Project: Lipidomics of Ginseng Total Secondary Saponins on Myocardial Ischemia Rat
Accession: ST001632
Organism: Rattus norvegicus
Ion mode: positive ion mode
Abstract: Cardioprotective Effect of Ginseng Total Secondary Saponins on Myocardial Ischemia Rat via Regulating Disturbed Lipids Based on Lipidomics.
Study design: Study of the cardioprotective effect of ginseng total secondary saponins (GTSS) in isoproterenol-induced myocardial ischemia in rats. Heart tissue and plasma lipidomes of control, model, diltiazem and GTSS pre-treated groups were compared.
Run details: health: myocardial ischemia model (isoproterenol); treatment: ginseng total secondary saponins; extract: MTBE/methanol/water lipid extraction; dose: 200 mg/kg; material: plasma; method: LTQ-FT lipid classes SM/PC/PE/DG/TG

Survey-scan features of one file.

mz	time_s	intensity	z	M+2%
827.440	507	1.2e5	1	16
448.291	507	4.3e4	-	-
822.484	507	4.3e4	-	-
425.215	508	6.3e4	-	-
471.270	508	3.2e4	-	-
438.298	512	1.8e4	-	-
510.355	513	8.0e5	1	3
532.338	513	4.7e4	-	-
814.577	514	5.0e4	-	-
679.511	514	3.2e4	-	-
548.371	515	2.4e5	1	-
810.625	515	2.0e4	-	-
702.497	516	2.4e4	-	-
508.376	517	2.8e5	1	3
618.361	517	3.1e4	-	-
530.358	517	1.6e4	-	-
701.493	520	6.5e4	-	-
506.361	520	4.5e4	1	25
815.580	520	2.4e4	-	-
524.357	524	2.2e4	-	-
536.371	526	3.0e4	-	-
792.595	526	2.2e4	-	-
524.348	530	5.0e4	-	-
525.389	530	1.7e4	-	-
524.441	530	1.7e4	-	-
1049.743	531	7.3e4	-	-
524.305	531	2.6e4	-	-
524.322	531	2.4e4	-	-
524.425	531	2.1e4	-	-
547.357	532	6.9e4	-	-
524.385	532	5.2e4	-	-
524.396	532	4.4e4	-	-
524.405	532	2.9e4	-	-
524.436	532	1.6e4	-	-
524.371	540	2.0e7	1	3
525.360	540	1.1e5	-	-
524.389	541	1.2e5	1	-
525.342	541	4.1e4	-	-
524.254	542	4.8e4	-	-
1047.682	543	1.5e5	1	-
524.392	543	1.1e5	-	-
1048.704	543	9.7e4	-	-
525.360	543	8.6e4	-	-
524.399	543	8.2e4	-	-
527.378	543	5.5e4	-	-
524.315	543	4.8e4	-	-
524.280	543	4.2e4	-	-
524.269	543	3.5e4	-	-
524.291	544	5.2e4	-	-
524.448	544	3.9e4	-	-
1047.736	545	2.4e6	1	20
524.408	545	7.2e4	-	-
524.332	545	7.1e4	-	-
524.324	545	6.4e4	-	-
524.318	545	5.4e4	-	-
524.304	545	5.3e4	-	-
524.309	545	4.8e4	-	-
482.324	550	2.9e5	-	-
524.357	550	1.1e5	-	-
1005.690	550	1.0e5	-	-
524.430	550	2.4e4	-	-
546.353	551	2.9e5	1	-
572.369	556	2.8e4	-	-
550.387	557	3.6e5	1	-
425.215	562	2.1e4	-	-
510.392	565	1.1e5	1	-
538.387	566	2.3e5	1	4
508.376	566	5.3e4	-	-
403.233	566	2.5e4	-	-
560.369	567	3.6e4	1	-
532.374	567	2.0e4	-	-
517.371	571	1.7e4	-	-
466.329	572	1.6e4	-	-
480.157	572	1.5e4	-	-
496.340	579	1.6e4	-	-
814.577	584	1.2e5	1	-
546.353	584	6.5e4	1	-
518.322	584	2.3e4	-	-
927.662	584	2.0e4	-	-
574.384	586	2.3e4	-	-
454.364	595	1.7e4	-	-
425.215	596	2.1e4	-	-
448.290	596	1.5e4	-	-
439.133	598	2.5e4	-	-
654.331	599	1.0e5	1	-
705.343	599	3.5e4	1	-
815.337	599	2.9e4	-	-
817.335	599	2.1e4	-	-
552.402	600	1.5e5	1	-
578.418	609	9.9e4	1	-
496.340	609	2.7e4	-	-
524.371	611	1.3e5	1	-
678.470	611	3.3e4	-	-
680.515	612	2.1e4	-	-
403.233	613	3.1e4	-	-
810.625	614	2.9e4	-	-
696.538	617	1.1e5	-	-
809.622	617	7.5e4	-	-
679.511	617	4.5e4	-	-
749.448	617	3.1e4	-	-
420.259	618	4.1e4	-	-
538.423	619	7.9e4	1	-
560.405	620	4.2e4	-	-
604.434	620	2.2e4	-	-
927.662	621	1.9e4	-	-
701.493	622	1.6e5	1	-
814.577	622	1.2e5	1	9
546.353	622	3.0e4	-	-
496.376	624	1.5e4	-	-
697.541	625	3.9e4	1	-
403.233	626	3.1e4	-	-
733.453	628	5.6e4	1	-
420.259	632	4.1e4	1	-
738.387	632	1.6e4	-	-
681.494	632	1.5e4	2	-
717.458	633	2.4e5	1	11
425.215	633	2.6e4	-	-
471.270	633	2.1e4	-	-
619.481	634	3.4e4	1	-
637.468	635	1.8e4	-	-
554.176	637	4.4e4	1	23
992.747	644	1.6e4	-	-
580.434	645	7.6e4	1	-
948.719	646	2.0e4	1	-
606.449	649	6.2e4	1	-
559.418	649	4.5e4	-	-
904.693	649	2.8e4	1	-
589.428	649	1.6e4	-	-
463.319	649	1.5e4	-	-
860.667	650	3.4e4	-	-
483.416	650	1.9e4	-	-
447.345	651	5.4e4	1	-
493.400	652	5.0e4	1	-
837.621	652	3.0e4	1	-
442.389	653	1.8e5	1	-
816.640	653	3.9e4	1	-
470.420	653	2.3e4	-	-
702.497	654	3.2e4	-	-
772.614	654	3.6e4	-	-
632.465	655	3.0e4	-	-
524.371	656	5.4e4	-	-
814.577	656	4.3e4	1	-
792.596	656	3.1e4	-	-
496.340	656	2.5e4	-	-
680.515	656	1.6e4	-	-
728.588	657	3.5e4	1	-
684.562	659	4.5e4	-	-
566.454	659	2.4e4	-	-
803.543	660	6.8e5	1	12
408.311	660	1.2e5	-	-
819.517	660	1.0e5	1	-
459.322	660	7.4e4	1	-
454.293	660	7.2e4	-	-
640.536	660	3.2e4	-	-
478.389	660	2.3e4	-	-
798.588	661	1.2e6	1	12
413.266	661	1.5e5	1	-
436.342	661	6.7e4	1	-
429.240	661	6.1e4	-	-
675.676	662	2.9e5	1	9
728.619	662	1.2e5	1	-
492.405	663	2.6e4	-	-
810.535	663	2.0e4	-	-
640.442	664	3.6e4	-	-
420.259	664	3.6e4	-	-
403.233	664	3.0e4	-	-
594.449	665	3.4e4	-	-
815.491	671	2.3e4	1	-
425.215	672	2.4e4	-	-
520.436	672	1.9e4	-	-
512.467	672	1.7e4	-	-
598.431	675	4.7e4	1	-
835.521	676	3.0e4	-	-
541.355	681	6.7e4	1	-
490.345	681	5.5e4	1	-
574.438	681	2.6e4	-	-
560.423	681	1.9e4	-	-
608.465	682	1.4e5	1	-
628.195	683	7.8e4	1	22
634.480	684	2.8e4	-	-
719.569	688	1.9e4	-	-
801.552	693	1.2e5	1	-
717.554	697	4.7e4	1	-
622.480	698	2.3e4	-	-
828.553	699	8.7e4	1	-
806.554	699	3.5e4	-	-
420.259	699	3.5e4	-	-
675.543	700	2.6e5	1	8
524.371	700	2.1e4	-	-
878.569	702	7.1e4	1	-
814.577	702	3.2e4	1	-
626.463	703	4.5e4	-	-
775.575	704	6.5e4	1	-
778.538	705	7.9e4	1	-
524.431	705	1.9e4	-	-
701.558	705	2.9e6	1	7
780.554	705	3.0e5	1	13
723.541	705	1.7e5	1	-
620.488	705	3.8e4	-	-
809.622	707	9.0e4	1	-
